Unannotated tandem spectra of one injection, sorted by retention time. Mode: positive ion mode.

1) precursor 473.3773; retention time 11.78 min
57.0705 ... 9
74.0970 ... 100
80.9482 ... 8
151.8760 ... 4
217.8172 ... 25
303.3213 ... 8
357.1461 ... 15
366.7594 ... 4

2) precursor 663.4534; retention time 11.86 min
55.0284 ... 3
57.0705 ... 26
74.0969 ... 2
80.9483 ... 2
129.9876 ... 5
219.0198 ... 9
251.0480 ... 3
303.3359 ... 2
307.1108 ... 2
327.0777 ... 41
363.1673 ... 2
383.1401 ... 48
439.2028 ... 62
439.2726 ... 3
495.2660 ... 100
551.3282 ... 37
607.3908 ... 7
663.4575 ... 4

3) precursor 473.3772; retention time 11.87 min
53.9117 ... 5
57.0706 ... 6
61.0215 ... 5
74.0970 ... 100
80.9481 ... 5
87.1178 ... 5
114.1565 ... 6
149.9338 ... 6
209.1988 ... 6
217.8087 ... 11
217.8341 ... 21
303.3436 ... 7
357.1470 ... 17
381.7740 ... 5

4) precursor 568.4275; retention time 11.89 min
57.0706 ... 12
74.0970 ... 100
90.9771 ... 7
148.8558 ... 6
218.8448 ... 34
303.3182 ... 8

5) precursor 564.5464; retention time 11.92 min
64.0579 ... 3
74.0971 ... 19
74.1008 ... 4
80.9861 ... 3
131.9857 ... 3
210.1851 ... 100
227.2106 ... 10
464.7738 ... 4

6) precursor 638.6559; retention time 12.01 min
74.0970 ... 65
102.0733 ... 6
217.9022 ... 45
281.2947 ... 19
282.2791 ... 100
299.3048 ... 23
303.3131 ... 8
303.3481 ... 8
303.8122 ... 7
309.3266 ... 26
310.3101 ... 92
327.3370 ... 17
496.2116 ... 7
520.1628 ... 6
565.5629 ... 11

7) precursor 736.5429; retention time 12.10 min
57.0706 ... 15
74.0970 ... 100
101.0156 ... 5
163.9183 ... 5
264.1685 ... 6
303.3395 ... 5
357.1432 ... 10
395.6607 ... 5
439.2072 ... 6
495.2622 ... 10
644.0063 ... 6

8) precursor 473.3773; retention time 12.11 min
74.0970 ... 100
80.9483 ... 10
331.7744 ... 5
357.1465 ... 18

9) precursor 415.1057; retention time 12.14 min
80.9484 ... 24
82.9454 ... 13
140.8371 ... 5
224.0329 ... 9
357.1467 ... 100
398.1721 ... 7

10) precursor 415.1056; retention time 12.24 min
80.9483 ... 27
82.9453 ... 8
90.9771 ... 8
208.1848 ... 6
252.8297 ... 6
303.3303 ... 15
357.1467 ... 100
398.1724 ... 6

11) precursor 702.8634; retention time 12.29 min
85.0553 ... 6
90.9771 ... 68
129.9876 ... 11
158.9642 ... 61
226.9512 ... 100
245.8334 ... 6

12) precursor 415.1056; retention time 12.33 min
80.9482 ... 25
82.9453 ... 14
141.1629 ... 6
187.8041 ... 6
210.7821 ... 7
303.3379 ... 16
306.7326 ... 6
357.1467 ... 100

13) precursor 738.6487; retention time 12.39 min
74.0969 ... 8
90.9772 ... 6
152.8025 ... 5
201.0979 ... 6
303.3135 ... 6
303.3476 ... 5
347.1379 ... 6
428.2691 ... 5
457.3757 ... 68
587.9955 ... 5
738.6487 ... 100

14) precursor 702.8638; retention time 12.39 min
62.0511 ... 5
90.9772 ... 75
106.9780 ... 6
129.9876 ... 11
158.9641 ... 65
168.9451 ... 6
226.9516 ... 100
303.3304 ... 9
658.5224 ... 7

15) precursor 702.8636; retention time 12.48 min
54.0398 ... 5
90.9771 ... 77
108.9255 ... 5
158.9642 ... 59
226.9516 ... 100
303.3246 ... 8
454.4766 ... 6

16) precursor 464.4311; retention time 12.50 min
51.6466 ... 5
53.2028 ... 5
57.0705 ... 12
74.0970 ... 100
74.7813 ... 5
97.3369 ... 5
152.5257 ... 5
224.5936 ... 10
357.1472 ... 15

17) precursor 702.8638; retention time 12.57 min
58.0308 ... 5
65.0380 ... 4
80.9483 ... 5
90.9771 ... 66
158.9639 ... 48
217.0941 ... 45
226.9517 ... 100
303.3152 ... 6
387.7555 ... 4
479.9849 ... 4
600.3190 ... 5

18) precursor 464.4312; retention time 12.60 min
51.9932 ... 7
57.0706 ... 14
74.0971 ... 100
165.9614 ... 6
179.8659 ... 6
302.8265 ... 6
357.1469 ... 19

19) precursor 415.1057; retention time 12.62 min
74.0969 ... 6
80.9484 ... 24
82.9455 ... 15
90.9770 ... 8
98.1168 ... 5
160.8598 ... 5
172.8048 ... 6
222.2228 ... 5
257.9122 ... 6
269.1630 ... 5
357.1467 ... 100

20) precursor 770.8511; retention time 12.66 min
59.0430 ... 5
90.9771 ... 71
129.9882 ... 7
133.8362 ... 6
158.9639 ... 75
196.1807 ... 7
226.9517 ... 100
236.9867 ... 8
249.2104 ... 7
303.3232 ... 19
310.9031 ... 7
362.9269 ... 12
434.4828 ... 6
507.6589 ... 8

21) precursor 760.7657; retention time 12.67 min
57.0706 ... 2
69.0702 ... 5
74.0971 ... 9
80.9483 ... 6
83.0860 ... 2
90.9772 ... 9
142.1591 ... 100
158.9638 ... 8
216.9227 ... 11
226.9518 ... 17
303.3290 ... 4

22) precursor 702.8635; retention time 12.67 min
90.9772 ... 71
129.9875 ... 8
158.9642 ... 60
217.0950 ... 40
226.9515 ... 100
303.3167 ... 7
507.9730 ... 4

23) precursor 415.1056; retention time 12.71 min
53.9096 ... 5
62.0579 ... 5
80.9485 ... 29
80.9529 ... 5
82.9453 ... 24
90.9768 ... 10
136.9778 ... 6
144.1876 ... 6
222.1575 ... 12
222.1812 ... 12
357.1467 ... 100
369.0513 ... 6

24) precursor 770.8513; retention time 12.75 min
89.0590 ... 5
90.9772 ... 61
129.9875 ... 7
158.9644 ... 59
224.0541 ... 12
226.9516 ... 100
362.9233 ... 12
397.6987 ... 5

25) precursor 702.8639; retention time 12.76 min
52.0386 ... 3
89.0600 ... 5
90.9772 ... 85
129.9880 ... 7
133.0860 ... 4
158.9643 ... 63
179.7794 ... 4
226.9516 ... 100
303.3342 ... 12
362.9277 ... 7
371.1635 ... 5
471.2971 ... 4

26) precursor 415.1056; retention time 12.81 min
62.0650 ... 5
62.9403 ... 5
80.9481 ... 23
82.9453 ... 16
90.9768 ... 6
181.9654 ... 6
217.0890 ... 11
217.1143 ... 44
303.3216 ... 12
357.1470 ... 100

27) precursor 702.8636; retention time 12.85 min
90.9771 ... 73
129.9877 ... 7
158.9639 ... 66
176.9772 ... 3
226.9513 ... 100
229.1000 ... 4
256.0566 ... 3
265.9608 ... 6
303.3268 ... 9
327.0860 ... 3
362.9247 ... 5
450.2896 ... 3
635.1445 ... 4

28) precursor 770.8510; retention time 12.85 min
90.9770 ... 65
99.1306 ... 4
129.9876 ... 9
132.0429 ... 4
135.0217 ... 5
158.9641 ... 64
224.0407 ... 10
224.0644 ... 7
226.9514 ... 100
312.1386 ... 5
362.9250 ... 14
528.3314 ... 5

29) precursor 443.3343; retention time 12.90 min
80.9485 ... 5
217.0923 ... 20
217.1190 ... 15
303.3172 ... 7
303.3544 ... 7
367.0567 ... 4
443.3354 ... 100

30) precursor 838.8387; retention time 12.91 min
68.9816 ... 5
74.0973 ... 8
90.9772 ... 39
158.9643 ... 40
185.2125 ... 5
226.9513 ... 100
303.3188 ... 16
362.9251 ... 14

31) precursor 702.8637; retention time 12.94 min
63.0861 ... 3
80.9487 ... 3
90.9771 ... 65
97.9982 ... 3
129.9874 ... 5
150.9680 ... 3
158.9641 ... 70
217.8637 ... 24
226.9515 ... 100
265.9639 ... 4
303.3303 ... 4
362.9258 ... 6
371.1598 ... 5
518.8119 ... 3

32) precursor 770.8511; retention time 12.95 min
58.8902 ... 3
90.9770 ... 60
129.9873 ... 5
158.9641 ... 49
217.8348 ... 28
226.9514 ... 100
303.3395 ... 6
362.9256 ... 7
587.1569 ... 5
605.1203 ... 5

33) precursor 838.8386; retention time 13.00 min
90.9771 ... 56
100.9124 ... 5
129.9874 ... 7
158.9640 ... 41
220.0355 ... 20
226.9517 ... 100
294.9376 ... 8
303.3179 ... 6
357.3968 ... 5
362.9248 ... 14

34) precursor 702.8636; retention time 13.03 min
79.9981 ... 3
89.9380 ... 3
90.9771 ... 66
129.9870 ... 4
158.9640 ... 69
217.8623 ... 21
226.9515 ... 100
226.9768 ... 4
303.3208 ... 4
362.9224 ... 5
434.4819 ... 3
495.3255 ... 3

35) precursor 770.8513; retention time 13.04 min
90.9772 ... 60
129.9872 ... 5
158.9639 ... 57
217.8429 ... 21
226.9513 ... 100
292.1037 ... 4
300.1438 ... 4
303.3409 ... 7
344.8840 ... 3
362.9239 ... 10
371.1646 ... 4
420.2004 ... 4
647.6500 ... 4

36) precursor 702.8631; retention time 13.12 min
75.0399 ... 2
85.0357 ... 2
89.0603 ... 4
90.9771 ... 68
129.9877 ... 4
158.9640 ... 68
192.1790 ... 3
217.8483 ... 6
217.8741 ... 14
219.2160 ... 3
226.9514 ... 100
226.9771 ... 4
250.0333 ... 3
294.9398 ... 2
362.9253 ... 4
371.1629 ... 4

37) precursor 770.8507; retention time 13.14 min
90.9771 ... 57
129.9875 ... 5
152.0087 ... 3
158.9641 ... 50
217.8290 ... 19
226.9515 ... 100
303.3417 ... 4
362.9264 ... 15
371.1639 ... 4

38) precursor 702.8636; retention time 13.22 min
90.9771 ... 67
129.9876 ... 4
133.0853 ... 3
133.0982 ... 2
158.9643 ... 57
217.0342 ... 22
226.9514 ... 100
226.9772 ... 4
294.9398 ... 3
303.3329 ... 5
362.9271 ... 7
371.1629 ... 4
382.4085 ... 2
392.9459 ... 2

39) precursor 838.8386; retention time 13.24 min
74.0971 ... 4
90.9771 ... 43
158.9641 ... 47
226.9516 ... 100
247.9032 ... 4
294.9389 ... 7
362.9257 ... 15
371.1638 ... 5
430.9078 ... 7
499.0964 ... 4

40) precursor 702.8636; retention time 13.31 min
90.9771 ... 67
129.9875 ... 3
133.0863 ... 2
158.9641 ... 60
226.9514 ... 100
226.9771 ... 4
362.9274 ... 5
371.1628 ... 4
660.2706 ... 2

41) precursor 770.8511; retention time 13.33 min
90.9772 ... 69
129.9877 ... 6
130.0357 ... 4
137.0278 ... 3
158.9642 ... 64
210.1851 ... 15
217.1024 ... 30
226.9273 ... 6
226.9516 ... 100
227.2123 ... 3
237.1267 ... 3
293.9550 ... 3
303.3304 ... 7
362.9273 ... 12

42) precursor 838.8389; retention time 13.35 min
66.0617 ... 4
90.9771 ... 49
129.9874 ... 5
158.9643 ... 56
217.8382 ... 28
226.9513 ... 100
226.9769 ... 5
294.9381 ... 5
303.3415 ... 5
350.6636 ... 4
362.9242 ... 19
371.1640 ... 4
430.9164 ... 5

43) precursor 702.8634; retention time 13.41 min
59.8863 ... 2
80.9482 ... 3
87.0174 ... 2
90.9772 ... 72
129.9876 ... 5
138.1518 ... 2
148.0688 ... 2
158.9641 ... 73
217.0269 ... 20
217.9687 ... 3
226.9516 ... 100
226.9772 ... 4
303.3224 ... 5
362.9300 ... 5
371.1583 ... 4
384.4004 ... 2
458.6924 ... 3
686.9503 ... 3

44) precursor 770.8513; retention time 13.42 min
90.9772 ... 63
123.9489 ... 3
129.9873 ... 4
158.9642 ... 52
218.0768 ... 15
226.9517 ... 100
283.2617 ... 8
303.3392 ... 4
362.9256 ... 10
371.1622 ... 4
387.9253 ... 3

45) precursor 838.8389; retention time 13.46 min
90.9773 ... 51
158.9641 ... 47
218.2485 ... 24
226.9275 ... 7
226.9517 ... 100
294.9405 ... 4
303.3387 ... 4
362.9256 ... 18
371.1624 ... 6
386.1362 ... 4
439.9581 ... 4

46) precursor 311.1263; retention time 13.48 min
142.9386 ... 100
184.8893 ... 4
213.2346 ... 3
217.0923 ... 26
303.3199 ... 6
311.1264 ... 46

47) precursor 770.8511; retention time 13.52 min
90.9771 ... 58
158.9641 ... 65
218.0653 ... 13
218.0917 ... 5
226.9514 ... 100
275.9794 ... 3
281.2007 ... 3
303.3231 ... 6
362.9254 ... 11
371.1618 ... 4

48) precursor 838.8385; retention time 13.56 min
80.9482 ... 4
90.9771 ... 42
158.9642 ... 44
182.1924 ... 3
217.0994 ... 31
226.9276 ... 6
226.9515 ... 100
292.3240 ... 3
294.9358 ... 8
303.3246 ... 9
362.9269 ... 20
430.9146 ... 4
456.9756 ... 4
505.1570 ... 3

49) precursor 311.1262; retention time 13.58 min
142.1505 ... 3
142.9387 ... 100
217.8369 ... 23
289.7215 ... 3
303.3101 ... 4
303.3430 ... 4
311.1263 ... 50

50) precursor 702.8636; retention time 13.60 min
90.9772 ... 68
129.9876 ... 5
158.9641 ... 63
217.0338 ... 21
226.9515 ... 100
226.9773 ... 4
294.9373 ... 3
303.3305 ... 5
344.3837 ... 2
362.9275 ... 6
371.1646 ... 2
402.1880 ... 2

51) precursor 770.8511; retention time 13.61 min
90.9771 ... 60
158.9642 ... 61
218.0893 ... 15
226.9517 ... 100
294.9393 ... 3
303.3163 ... 4
362.9254 ... 9
371.1618 ... 3
605.7744 ... 3
737.2302 ... 3
740.3262 ... 2

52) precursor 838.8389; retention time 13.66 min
90.9771 ... 50
129.9875 ... 5
158.9639 ... 58
226.9302 ... 4
226.9512 ... 100
261.0184 ... 3
294.9377 ... 4
362.9248 ... 16
371.1611 ... 3
430.9097 ... 4

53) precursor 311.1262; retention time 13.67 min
83.0051 ... 6
142.9388 ... 100
179.9822 ... 6
218.1070 ... 31
246.2281 ... 5
303.3151 ... 6
311.1256 ... 52

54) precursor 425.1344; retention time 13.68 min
51.9630 ... 5
217.8361 ... 41
257.1606 ... 6
303.3267 ... 14
357.1470 ... 100
404.4992 ... 6

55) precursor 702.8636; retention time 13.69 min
90.9772 ... 61
129.9879 ... 4
158.9641 ... 52
217.0336 ... 18
226.9515 ... 100
226.9774 ... 4
294.9395 ... 3
303.3299 ... 4
362.9247 ... 5
371.1648 ... 4

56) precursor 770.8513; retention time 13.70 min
90.9772 ... 56
129.9874 ... 5
150.1210 ... 2
158.9641 ... 56
218.0738 ... 13
226.9516 ... 100
303.3383 ... 4
308.0228 ... 2
362.9256 ... 7
371.1639 ... 4

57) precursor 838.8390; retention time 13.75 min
90.9771 ... 47
106.9633 ... 3
158.9641 ... 49
223.8718 ... 5
226.9514 ... 100
263.1073 ... 4
294.9383 ... 5
362.9279 ... 17
430.9122 ... 4

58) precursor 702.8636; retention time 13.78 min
90.9772 ... 65
158.9641 ... 49
217.0356 ... 20
226.9515 ... 100
226.9773 ... 3
303.3194 ... 4
362.9251 ... 4
371.1622 ... 3

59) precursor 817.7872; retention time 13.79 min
89.1057 ... 2
129.9883 ... 3
182.1540 ... 100
199.1804 ... 51
224.0513 ... 5
338.0485 ... 2
446.3982 ... 7
463.4257 ... 14
731.0698 ... 2

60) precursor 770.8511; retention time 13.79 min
80.9479 ... 3
90.9772 ... 60
129.9877 ... 4
158.9641 ... 52
178.8454 ... 3
220.8835 ... 8
226.9515 ... 100
226.9774 ... 4
245.3086 ... 3
294.9391 ... 3
303.3455 ... 3
344.1756 ... 3
362.9262 ... 10
371.1627 ... 4

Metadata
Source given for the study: environmental samples
Mass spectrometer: Q Exactive
Run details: setting: shipboard incubation experiment; method: LC-MS/MS positive mode, Q Exactive; material: seawater dissolved organic matter (PPL extract)
Title: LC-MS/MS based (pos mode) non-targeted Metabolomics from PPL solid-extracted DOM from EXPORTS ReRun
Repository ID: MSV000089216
